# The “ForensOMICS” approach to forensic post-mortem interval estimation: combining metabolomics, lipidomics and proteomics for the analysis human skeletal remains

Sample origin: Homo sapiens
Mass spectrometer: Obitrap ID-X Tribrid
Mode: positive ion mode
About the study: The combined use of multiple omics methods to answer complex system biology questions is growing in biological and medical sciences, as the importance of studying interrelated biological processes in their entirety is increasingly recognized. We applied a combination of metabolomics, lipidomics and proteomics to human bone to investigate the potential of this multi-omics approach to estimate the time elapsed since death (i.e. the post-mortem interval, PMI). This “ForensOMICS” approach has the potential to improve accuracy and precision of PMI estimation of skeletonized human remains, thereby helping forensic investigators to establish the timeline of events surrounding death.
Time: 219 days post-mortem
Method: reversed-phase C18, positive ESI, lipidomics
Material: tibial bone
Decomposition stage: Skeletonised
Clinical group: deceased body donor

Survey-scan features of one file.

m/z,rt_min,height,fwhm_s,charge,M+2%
461.4182,4.00,2.6e5,5,-,-
651.1205,4.00,2.4e5,7,-,-
460.4149,4.02,4.6e5,7,-,-
430.4253,4.02,2.4e5,6,1,-
641.5383,4.03,2.6e5,6,-,-
618.4750,4.05,3.2e5,7,1,-
583.7439,4.05,1.8e5,5,-,-
429.3726,4.06,6.1e5,6,1,-
1053.6609,4.06,2.3e5,7,1,-
492.4564,4.11,3.0e5,6,1,-
365.3894,4.11,2.9e5,6,1,-
866.5977,4.11,1.7e5,4,-,-
1031.6772,4.11,1.6e5,12,-,-
596.5088,4.13,7.3e5,7,1,-
510.4360,4.13,5.2e5,3,-,-
727.5322,4.13,4.3e5,6,1,-
902.1256,4.13,4.2e5,2,-,-
761.5458,4.13,2.5e5,4,-,-
636.4950,4.13,2.5e5,8,1,-
993.7468,4.13,2.4e5,3,-,-
666.1305,4.13,2.2e5,4,-,-
651.4544,4.13,2.2e5,8,-,-
946.1521,4.13,2.0e5,4,-,-
443.3371,4.13,1.9e5,6,-,-
621.5231,4.13,1.7e5,7,-,-
627.1010,4.13,1.6e5,6,-,-
598.4493,4.14,2.6e5,8,-,-
637.1140,4.14,2.4e5,4,-,-
665.4191,4.14,1.8e5,5,-,-
977.6990,4.16,7.3e5,9,1,-
448.8392,4.16,1.8e5,21,-,-
1022.7568,4.19,5.9e5,6,1,29
999.6805,4.19,5.3e5,6,1,-
836.5871,4.19,5.0e5,2,-,-
597.4827,4.19,3.9e5,4,-,-
598.4867,4.19,3.7e5,10,-,-
636.4448,4.19,3.4e5,3,-,-
566.4983,4.19,3.0e5,6,1,-
858.6005,4.19,2.7e5,10,-,-
1096.7906,4.19,2.6e5,2,-,-
392.3374,4.19,2.5e5,3,-,-
994.7276,4.19,1.8e5,10,-,-
643.4367,4.19,1.7e5,10,-,-
1005.6407,4.20,4.8e5,6,1,33
1050.6981,4.20,3.7e5,5,1,-
539.3837,4.20,3.5e5,3,-,-
844.0831,4.20,3.4e5,3,-,-
491.8758,4.20,3.4e5,3,-,-
597.7507,4.20,2.7e5,3,-,-
1038.6888,4.20,2.7e5,2,-,-
793.0629,4.20,2.6e5,3,-,-
1027.6222,4.20,2.5e5,5,1,-
979.7042,4.20,2.3e5,6,-,-
888.6124,4.20,2.1e5,2,-,-
612.7591,4.20,2.0e5,3,-,-
536.4032,4.20,2.0e5,7,-,-
444.4048,4.20,1.9e5,3,-,-
837.0880,4.20,1.9e5,6,-,-
805.5706,4.20,1.9e5,3,-,-
514.8772,4.20,1.9e5,3,-,-
542.4240,4.20,1.8e5,9,-,-
506.3923,4.20,1.7e5,4,-,-
507.3683,4.20,1.7e5,11,-,-
539.7179,4.20,1.7e5,26,-,-
966.6920,4.20,1.6e5,12,-,-
1036.6821,4.23,6.4e5,5,1,-
638.9720,4.23,2.8e5,4,-,-
1062.6974,4.23,2.4e5,4,1,-
378.3307,4.23,1.7e5,6,-,-
804.2620,4.24,5.4e5,4,-,-
879.6097,4.24,4.8e5,3,-,-
805.2626,4.24,4.5e5,4,1,39
1013.6066,4.24,3.9e5,6,1,25
901.6231,4.24,3.7e5,10,-,-
1124.8216,4.24,3.6e5,5,-,-
642.4747,4.24,3.6e5,6,1,-
791.5921,4.24,2.8e5,8,-,-
665.5489,4.24,2.4e5,6,-,-
844.5850,4.24,1.9e5,5,-,-
1017.6402,4.25,3.8e5,5,1,-
1039.6215,4.25,1.8e5,4,1,-
596.2218,4.27,2.9e5,5,1,32
596.5242,4.27,2.0e5,4,-,-
1070.7434,4.27,1.6e5,6,-,-
552.4828,4.29,4.7e5,7,1,-
673.5278,4.29,2.0e5,18,-,-
829.5812,4.30,2.0e5,6,1,-
741.5492,4.32,3.7e5,8,1,-
801.5512,4.34,2.1e5,7,1,-
721.5738,4.36,1.7e5,8,-,-
594.5085,4.36,5.0e5,6,1,-
878.6392,4.38,3.4e5,6,-,-
800.5598,4.38,3.3e5,3,-,-
924.1382,4.38,3.0e5,9,-,-
674.5000,4.38,1.7e5,8,-,-
717.5204,4.39,2.5e5,5,1,-
508.4568,4.41,3.7e5,8,1,-
909.6209,4.41,1.7e5,6,2,-
673.9979,4.46,1.7e5,5,-,-
1080.7959,4.48,4.3e5,6,-,-
627.1015,4.48,2.6e5,5,-,-
1005.6407,4.48,2.5e5,6,1,-
800.0578,4.49,7.3e5,5,-,-
734.5206,4.49,6.1e5,4,-,-
821.5689,4.49,5.2e5,3,2,-
992.7432,4.49,4.4e5,6,-,-
554.4618,4.49,4.4e5,5,1,-
843.5819,4.49,4.1e5,5,2,-
902.1254,4.49,3.5e5,5,-,-
816.6390,4.49,3.5e5,6,-,-
673.4940,4.49,3.5e5,5,-,-
1168.8476,4.49,3.4e5,19,1,25
583.0748,4.49,3.3e5,9,-,-
865.5947,4.49,3.1e5,5,2,-
788.6079,4.49,3.0e5,6,1,-
771.0502,4.49,2.7e5,6,-,-
945.6504,4.49,2.6e5,7,2,-
1125.8251,4.49,2.5e5,13,1,-
1184.8420,4.49,2.5e5,6,-,-
922.6657,4.49,2.4e5,13,-,-
476.3065,4.49,2.4e5,7,-,-
880.6140,4.49,2.3e5,6,2,-
585.4760,4.49,2.3e5,6,-,-
436.3996,4.49,2.3e5,7,-,-
861.6684,4.49,2.2e5,6,-,-
1053.7679,4.49,2.1e5,6,-,-
887.6075,4.49,1.9e5,3,-,-
487.3607,4.49,1.8e5,11,-,-
447.3469,4.49,1.8e5,11,-,-
695.5101,4.49,1.8e5,3,-,-
568.4771,4.49,1.8e5,5,-,-
681.5406,4.49,1.7e5,6,-,-
805.5720,4.49,1.7e5,5,1,-
921.6896,4.49,1.7e5,9,-,-
422.3842,4.50,7.9e5,6,1,-
408.3685,4.50,7.6e5,5,-,-
563.4024,4.50,7.3e5,5,-,-
510.4360,4.50,7.3e5,5,1,-
857.5974,4.50,7.1e5,5,1,-
535.9013,4.50,6.6e5,5,-,-
469.3926,4.50,6.5e5,10,-,-
464.3733,4.50,6.2e5,5,1,-
491.3740,4.50,6.1e5,4,-,-
601.4705,4.50,5.7e5,6,1,-
607.0946,4.50,5.7e5,5,-,-
364.3421,4.50,5.4e5,12,1,-
592.7535,4.50,5.3e5,5,-,-
580.4285,4.50,4.4e5,5,-,-
689.5234,4.50,4.3e5,6,-,-
778.5458,4.50,4.1e5,4,-,-
524.7083,4.50,3.9e5,2,-,-
436.3628,4.50,3.7e5,5,1,-
485.3583,4.50,3.6e5,4,-,-
480.3894,4.50,3.2e5,5,-,-
598.4516,4.50,3.2e5,5,1,-
660.9856,4.50,3.1e5,5,-,-
923.6365,4.50,3.0e5,6,2,-
598.0851,4.50,3.0e5,3,-,-
593.0877,4.50,2.8e5,3,-,-
646.9700,4.50,2.8e5,3,-,-
563.7367,4.50,2.7e5,5,-,-
641.7772,4.50,2.7e5,3,-,-
422.3481,4.50,2.6e5,19,-,-
395.3562,4.50,2.6e5,8,-,-
506.3922,4.50,2.6e5,5,-,-
612.7602,4.50,2.5e5,3,-,-
524.4151,4.50,2.5e5,9,-,-
392.3738,4.50,2.5e5,12,-,-
622.4395,4.50,2.4e5,19,-,-
492.4046,4.50,2.4e5,6,-,-
686.5044,4.50,2.3e5,2,-,-
470.8519,4.50,2.3e5,3,-,-
656.5296,4.50,2.3e5,5,-,-
528.4370,4.50,2.3e5,6,-,-
864.6232,4.50,2.2e5,8,-,-
651.7897,4.50,2.2e5,4,-,-
378.3304,4.50,2.0e5,2,-,-
695.4811,4.50,2.0e5,2,-,-
550.9201,4.50,1.9e5,5,-,-
624.9559,4.50,1.9e5,3,-,-
790.6393,4.50,1.8e5,9,1,-
804.6039,4.50,1.7e5,12,-,-
429.3362,4.50,1.7e5,5,-,-
441.3292,4.50,1.7e5,13,-,-
384.2231,4.50,1.6e5,3,-,-
578.7459,4.50,1.6e5,4,-,-
705.5129,4.50,1.6e5,26,-,-
422.2943,4.54,1.8e5,6,-,-
550.3473,4.56,7.7e5,5,1,-
697.6575,4.56,5.5e5,2,1,-
505.2899,4.56,3.0e5,5,1,-
1097.7938,4.56,1.7e5,12,-,-
464.4307,4.60,2.1e5,6,-,-
650.5113,4.62,1.6e5,9,1,-
353.3891,4.64,1.8e5,5,-,-
502.4618,4.67,3.3e5,7,-,-
473.4103,4.69,3.4e5,4,1,-
661.5263,4.69,2.4e5,9,1,-
695.5098,4.69,1.7e5,2,2,-
467.4132,4.70,2.1e5,3,-,-
